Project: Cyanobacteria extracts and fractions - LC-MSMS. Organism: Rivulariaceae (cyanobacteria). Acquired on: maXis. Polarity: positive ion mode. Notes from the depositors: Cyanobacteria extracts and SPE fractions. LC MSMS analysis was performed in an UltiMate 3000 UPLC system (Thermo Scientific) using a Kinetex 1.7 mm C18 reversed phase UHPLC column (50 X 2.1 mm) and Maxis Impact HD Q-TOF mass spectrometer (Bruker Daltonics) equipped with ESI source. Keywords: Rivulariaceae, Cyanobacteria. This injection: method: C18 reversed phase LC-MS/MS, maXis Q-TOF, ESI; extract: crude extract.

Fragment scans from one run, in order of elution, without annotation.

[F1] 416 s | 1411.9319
strong (>30%): 1411.9349
weak (<5%): 145.0758 183.1178 187.1268 203.1234 205.1376 219.1570 223.1521 251.1878 263.1489 263.1844 267.2222 277.1298 321.2277 333.1944 373.2755 405.3022 619.4121 627.4192 659.4634 678.4648 717.4490 1127.6995 1128.7057 1407.9185 1408.8883 1409.9170

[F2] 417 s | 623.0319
strong (>30%): 477.9845 540.0034 623.0325
medium (5-30%): 331.9443 351.9491 393.9630 413.9696 415.9649 455.9815 475.9892 535.2681 541.0079 558.0139 561.2864 563.2641 621.3066
weak (<5%): 289.9312 395.9577 457.9801 503.2425 564.2683

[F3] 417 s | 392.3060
strong (>30%): 390.2897
medium (5-30%): 332.2460 350.2550 392.3056
weak (<5%): 107.0576 119.0587 130.0466 133.0741 147.0919 207.0172 223.0472 224.0483 225.0266 226.0264 227.0199 251.0318 252.0840 300.0500 301.0500 319.3090 333.2479 343.2045 345.1996 351.2544 363.2085 364.2087 390.1985 390.3795

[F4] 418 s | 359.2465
strong (>30%): 359.2462
medium (5-30%): 317.1956
weak (<5%): 105.0375 107.0556 133.0737 145.0747 157.0777 171.0950 173.1110 187.1281 318.1978 339.2068 357.2362

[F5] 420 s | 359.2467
strong (>30%): 359.2468
medium (5-30%): 98.9445 148.9831 187.1135 196.1193 205.1227 317.1996 336.2653 336.7738 355.2421
weak (<5%): 95.0547 109.0704 112.9595 117.0399 163.0902 167.0025 178.0419 299.2224 318.2004

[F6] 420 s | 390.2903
strong (>30%): 225.0260 350.2563 390.2912
medium (5-30%): 105.0399 109.0711 131.0572 167.0311 190.9810 207.0109 208.0073 223.0443 224.0473 226.0256 227.0231 284.9904 299.0459 301.0512 317.2179 332.2100 332.2460 351.2579 352.2426 364.2516 375.2833 388.2169 388.3839

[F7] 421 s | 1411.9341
strong (>30%): 1411.9344
weak (<5%): 223.1524 263.1843 495.3283 717.4584 1127.6975

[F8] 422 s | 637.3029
strong (>30%): 551.2646 552.2681 637.3032
medium (5-30%): 531.2371 532.2399 548.2395 549.2460 550.2524 553.2707 559.2308 595.2556 619.2903 635.2527
weak (<5%): 477.2279 478.2277 479.2368 500.2197 503.2430 505.2601 522.2271 523.2280 533.2527 534.2545 560.2444 577.2423 579.2557 620.2980 621.2987

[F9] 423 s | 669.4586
strong (>30%): 129.0273 129.0636 147.0915 183.1161 223.1513 263.1855
medium (5-30%): 97.0326 107.0555 121.0729 123.0517 135.0899 149.1074 155.0820 159.0928 161.1083 175.1247 187.1275 191.1222 193.0660 205.1383 211.0769 224.1549 245.1739 251.1123 267.2180 277.1294 289.2023 405.2922

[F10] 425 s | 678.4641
strong (>30%): 129.0271 183.1163 223.1515 263.1858
medium (5-30%): 97.0326 107.0549 123.0523 129.0633 135.0901 147.0918 149.1073 155.0822 161.1088 191.1227 193.0658 205.1391 219.1563 224.1543 237.0952 245.1738 251.1126 267.2173 269.1244 277.1302 289.2033 307.2153 405.2933 569.3825

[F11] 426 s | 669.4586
strong (>30%): 97.0334 107.0545 129.0283 183.1173 223.1519 263.1844 667.6010
medium (5-30%): 109.0711 123.0514 129.0630 135.0913 147.0938 149.1069 155.0807 161.1072 165.0692 165.1039 175.0542 175.1284 193.0656 201.1428 251.1116 277.1343 289.2018 339.2773 351.2789 405.2947 667.4464

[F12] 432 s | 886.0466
strong (>30%): 96.9963 157.0253 185.0229 249.0807
medium (5-30%): 101.0283 116.9891 123.0518 129.0272 131.0065 155.0823 158.0287 161.0574 183.1157 186.0257 199.0402 223.1521 249.1691 250.0842 291.1472 359.2504 535.2687 563.3711 581.3826 595.3990 613.4073 631.4203 663.4487 681.4583

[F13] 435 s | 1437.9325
strong (>30%): 1437.9333
weak (<5%): 495.3253 709.4551 751.4622 1153.6968

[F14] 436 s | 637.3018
strong (>30%): 551.2637 552.2671 637.3024
medium (5-30%): 531.2368 532.2400 553.2698 559.2321 595.2545 619.2919 620.2958
weak (<5%): 477.2257 477.2581 478.2343 505.2540 515.2435 522.2244 533.2500 534.2541 549.2477 550.2550 554.2717 560.2355 577.2455 578.2471 596.2587 621.2966

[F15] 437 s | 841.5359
strong (>30%): 101.0283 155.0820 161.0582 183.1159 223.1513 249.1688 359.2486 545.3587 563.3712 581.3826 595.3990 613.4100 631.4211 632.4252 663.4481 681.4576
medium (5-30%): 96.9965 123.0522 129.0270 143.0443 215.1460 225.0592 291.1458 305.2351 399.2458 564.3731 614.4152 682.4644

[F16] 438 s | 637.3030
strong (>30%): 551.2641 552.2673 637.3029
medium (5-30%): 531.2366 553.2701 559.2329 595.2552 619.2927
weak (<5%): 476.2175 477.2261 477.2567 478.2321 505.2551 515.2427 516.2449 522.2263 532.2402 533.2522 534.2541 536.2409 549.2483 550.2560 560.2368 577.2448 578.2449 594.2485 596.2571 620.2952

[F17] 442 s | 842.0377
strong (>30%): 101.0281 123.0512 155.0821 161.0568 183.1167 223.1507 249.1686 563.3691 581.3834 595.3983 613.4094 631.4205 632.4247 681.4585
medium (5-30%): 129.0279 143.0435 145.0750 147.0911 159.0929 225.0559 291.1451 293.1990 317.1626 359.2497 545.3599 614.4128 663.4501 682.4618

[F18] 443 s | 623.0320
strong (>30%): 535.2670 536.2709 540.0034 621.3061 623.0314
medium (5-30%): 289.9303 331.9431 351.9498 393.9632 413.9698 415.9655 455.9830 475.9884 477.9844 537.2740 541.0052 558.0148 621.3910
weak (<5%): 353.9478 457.9759 478.9819 533.2543

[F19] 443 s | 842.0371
strong (>30%): 101.0280 143.0439 155.0813 183.1164 205.1382 223.1507 249.1690 399.2474 563.3729 581.3840 595.4019 613.4117 631.4185 681.4547
medium (5-30%): 96.9967 123.0525 129.0258 147.0918 159.0921 231.1577 275.1851 291.1454 293.1983 545.3578 614.4169 632.4219 663.4451 682.4606

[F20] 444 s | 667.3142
strong (>30%): 355.0589 552.2707 553.2779 667.3142
medium (5-30%): 223.0495 281.0342 284.9959 299.0461 356.0619 359.0201 371.0919 479.2493 493.2575 537.2530 549.2465 550.2491 551.2652 566.2462 579.2658 580.2714 607.2725 622.0304 664.4532 665.2908 665.3369 665.3880 665.4278 665.4885

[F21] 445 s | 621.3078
strong (>30%): 535.2682 536.2716 540.0035 621.3072
medium (5-30%): 393.9626 415.9658 455.9814 475.9891 477.9853 537.2729 558.0159
weak (<5%): 269.9216 289.9301 331.9431 351.9507 353.9458 373.9546 413.9693 457.9796 478.9835 489.2589 506.2307 517.2566 533.2543 534.2549 541.0060 559.0165 602.0223

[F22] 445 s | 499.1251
strong (>30%): 499.1237
medium (5-30%): 237.0627 239.0615 361.0190
weak (<5%): 73.0106 109.0727 123.0522 149.0205 223.0431 224.0464 225.0238 227.0256 238.0639 240.0596 268.9879 286.9961 299.0479 301.0465 343.0013 344.9882 360.0191 362.0213 481.3468 496.3366 496.3802 496.4383 497.2914 497.3776

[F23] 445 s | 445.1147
strong (>30%): 73.0099 149.0191 167.0321 225.0256 341.0077 359.0187 360.0193
medium (5-30%): 91.0231 147.0398 150.0210 168.0351 169.0316 207.0146 223.0459 226.0256 227.0182 284.9937 299.0482 324.9767 325.9728 342.0071 342.9908 343.9880 361.0186 443.2893
weak (<5%): 74.0096 281.0350 429.0836

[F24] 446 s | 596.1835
strong (>30%): 596.1835
medium (5-30%): 494.1483 495.1514 496.1534 550.1775 552.1768 567.1455 568.1876 569.1909 570.1871
weak (<5%): 466.1175 467.1216 469.1267 481.1407 493.1045 497.1590 498.1638 508.1268 522.1433 523.1516 524.1453 534.1465 551.1790 553.1730 569.1453 571.1910 581.1606 593.3137

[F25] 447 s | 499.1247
strong (>30%): 499.1242
medium (5-30%): 119.0557 133.0726 225.0418 237.0564 239.0607 254.2316 301.0526 361.0157 496.3263 496.3959 496.5120 497.3223 497.3725
weak (<5%): 107.0548 132.0522 135.0903 149.0161 160.0520 191.1571 207.0114 215.1635 238.0603 327.0733 381.2951 411.1654 478.3352 497.4489

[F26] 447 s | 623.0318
strong (>30%): 477.9855 540.0038 623.0320
medium (5-30%): 331.9434 351.9502 393.9632 413.9701 415.9655 455.9819 475.9898 533.2546 535.2678 536.2722 541.0073 545.2524 558.0156 605.2745 621.3068 621.3961
weak (<5%): 289.9299 457.9799 573.2497

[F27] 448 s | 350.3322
strong (>30%): 71.0482 88.0791 95.0524 109.0720 119.0578 156.1140 170.1315 184.1484 198.1651 312.3143 350.3327
medium (5-30%): 69.0332 81.0353 83.0507 91.0210 97.0689 114.0615 121.0733 123.0888 142.0968 212.1835 238.1999 240.2164 254.2351 266.2312 268.2498 268.2853 282.2986

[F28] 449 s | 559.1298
strong (>30%): 559.1296
medium (5-30%): 357.0602
weak (<5%): 73.0106 157.0788 159.0663 192.0817 209.0079 223.0464 224.0507 225.0445 227.0232 282.0359 284.9985 286.9922 299.0493 300.0466 301.0478 356.0553 358.0602 373.0872 390.2895 501.3952 556.3162 556.3947 556.4393 557.2595 557.3920 557.5104

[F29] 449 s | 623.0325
strong (>30%): 477.9844 540.0032 623.0317
medium (5-30%): 289.9291 331.9430 351.9515 393.9623 413.9698 415.9656 455.9823 457.9781 475.9897 541.0070 558.0153
weak (<5%): 290.9147 478.9862 535.2693

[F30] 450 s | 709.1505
strong (>30%): 709.1503
weak (<5%): 95.0538 97.0326 105.0374 149.1078 165.0658 167.1207 223.0486 286.9955 300.0511 355.0600 356.0616 357.0584 361.0149 366.2951 429.0869 431.0788 432.0867 688.5061 691.1346 692.1481 705.4706 705.5263 706.4796 707.1764 707.3949 707.4680 707.5270

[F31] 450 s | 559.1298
strong (>30%): 559.1292
weak (<5%): 105.0390 123.0889 149.1054 175.0904 223.0455 225.0288 226.0277 227.0198 268.2119 281.0406 282.0409 283.0297 285.0002 286.9970 296.2474 300.0471 301.0435 303.0406 355.0586 356.0561 357.0594 358.0549 359.0579 556.4050 557.2709 557.4041 557.4462

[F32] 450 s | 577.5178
strong (>30%): 574.4376 575.4628 577.5186
medium (5-30%): 69.0334 71.0494 81.0337 83.0514 95.0537 96.0530 97.0696 107.0541 109.0695 111.0843 119.0549 121.0725 125.1034 135.0904 136.0363 137.1053 147.0901 149.1077 191.0853 239.2195 262.2388 265.2388 529.3924 574.1449 575.3450

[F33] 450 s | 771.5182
strong (>30%): 194.9827
medium (5-30%): 195.9853 577.5160 578.5201 599.5007 726.5309 728.5424 768.5029 769.5184 771.5202
weak (<5%): 109.0727 137.1091 176.9715 196.9911 239.2185 265.2370 418.3224 441.2358 489.2515 579.5285 600.5058 603.5432 709.5247 710.5451 727.5325 729.5530 730.5594 769.4919

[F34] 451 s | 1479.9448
strong (>30%): 1479.9443
weak (<5%): 495.3221 751.4586 1419.9375 1420.9257

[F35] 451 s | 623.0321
strong (>30%): 477.9856 540.0041 623.0320
medium (5-30%): 289.9300 331.9431 351.9497 393.9626 413.9695 415.9668 455.9822 457.9776 475.9884 541.0073 558.0156
weak (<5%): 373.9572

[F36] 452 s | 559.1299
strong (>30%): 559.1299
weak (<5%): 122.0695 135.0912 223.0464 224.0456 225.0371 227.0228 248.9649 250.2019 266.9866 268.2113 272.2455 278.1105 282.2643 283.0371 284.9967 286.9982 299.0483 300.0585 301.0483 356.0568 357.0588 358.0588 541.3810 556.4014 556.4327 557.3826 557.4375

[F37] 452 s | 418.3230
strong (>30%): 415.3967 416.4031 418.3223
medium (5-30%): 95.0513 161.1089 378.2919 380.2669 391.2773 416.3101
weak (<5%): 93.0377 107.0546 109.0720 119.0570 135.0537 189.1426 273.1447 289.2398 378.1849

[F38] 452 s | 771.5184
strong (>30%): 194.9825
medium (5-30%): 577.5189 578.5272 599.5020 726.5245 728.5514 771.5186
weak (<5%): 97.0314 111.0884 176.9731 195.9838 196.9859 239.2217 265.2395 322.2625 418.3255 579.5223 600.5018 603.5352 725.5189 727.5306 729.5458 730.5649 731.5606 768.4984 768.5458 769.1132 769.5098

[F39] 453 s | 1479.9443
strong (>30%): 1479.9436
weak (<5%): 495.3275 751.4620 752.4675 1195.7061 1196.7104 1420.9492

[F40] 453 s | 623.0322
strong (>30%): 477.9852 540.0037 623.0316
medium (5-30%): 289.9300 331.9435 351.9497 393.9633 413.9696 415.9659 455.9834 475.9904 541.0080 558.0148
weak (<5%): 353.9474 457.9779 478.9814

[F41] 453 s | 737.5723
strong (>30%): 737.5721
medium (5-30%): 282.2635 422.3164 695.6275 734.5172 735.4883 735.5426
weak (<5%): 93.0361 95.0558 134.0655 163.1222 191.1640 212.1802 247.2294 254.2301 264.2544 265.2373 300.2790 403.2833 414.3560 423.3236 429.2947 463.2651 566.4788 690.5449 696.6454 720.5344 735.3444

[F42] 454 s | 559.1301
strong (>30%): 559.1303
medium (5-30%): 357.0563
weak (<5%): 135.0907 159.0677 175.1246 187.1287 203.1262 207.0147 219.1196 223.0463 224.0450 225.0282 227.0225 240.1791 284.9987 286.9934 300.0459 301.0520 355.0619 356.0566 358.0633 359.0523 501.4048 556.3494 556.3884 557.2989 557.3758 557.4233

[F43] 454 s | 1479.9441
strong (>30%): 1479.9432
weak (<5%): 495.3267 751.4623 752.4636 1195.7086 1419.9221 1420.9276 1421.9397

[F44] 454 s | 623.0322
strong (>30%): 540.0048 623.0320
medium (5-30%): 331.9422 393.9625 413.9711 415.9655 455.9829 475.9893 477.9854 541.0056 558.0156
weak (<5%): 289.9307 351.9509 457.9779

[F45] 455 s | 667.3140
strong (>30%): 565.2421 566.2452 580.2672 667.3151
medium (5-30%): 149.1069 161.1082 254.2301 465.2318 466.2284 479.2608 480.2511 503.2351 521.2601 549.2452 550.2502 552.2704 567.2570 581.2793 582.2878 622.0209 635.2870 664.4307 664.4717 664.9464 665.2877 665.3655 665.4320 665.4791

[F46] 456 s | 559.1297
strong (>30%): 559.1287
medium (5-30%): 357.0590 556.4277 557.4174
weak (<5%): 73.0099 109.0697 193.0988 223.0473 224.0442 225.0177 225.0432 227.0187 264.2527 268.9820 277.1668 283.0347 284.9951 286.9950 299.0472 301.0525 356.0634 358.0706 359.0575 373.0986 501.4045 539.4553 557.3381 557.4641

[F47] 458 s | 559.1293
strong (>30%): 559.1282
medium (5-30%): 357.0585 556.4304 557.4207
weak (<5%): 91.0247 109.0343 135.0881 165.0954 191.0848 193.0985 223.0455 224.0455 225.0276 226.0213 227.0213 286.9927 299.0468 300.0458 301.0455 304.9985 355.0649 356.0618 373.0944 503.2377 523.3779 555.4164 556.3702 557.2561

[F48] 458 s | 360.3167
strong (>30%): 105.0388 360.3167
medium (5-30%): 106.0424 122.0678 256.2489
weak (<5%): 79.0204 95.0531 103.0227 123.0712 257.2478 282.2642

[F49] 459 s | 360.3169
strong (>30%): 105.0388
medium (5-30%): 106.0426 122.0675 360.3170
weak (<5%): 79.0194 85.0666 95.0540 103.0223 109.0712 123.0707 256.2487

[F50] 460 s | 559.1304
strong (>30%): 559.1282
medium (5-30%): 357.0608 503.2404 531.2372
weak (<5%): 105.0368 119.0554 135.0895 163.1224 175.0884 193.0982 215.1091 223.0478 224.0482 225.0439 262.2377 265.2499 281.0335 284.9938 285.9991 286.9931 300.0510 301.0461 356.0571 358.0601 556.3696 556.4243 557.4005 557.4535

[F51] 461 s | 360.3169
strong (>30%): 105.0387 360.3153
medium (5-30%): 106.0408 122.0680 256.2546 358.2432
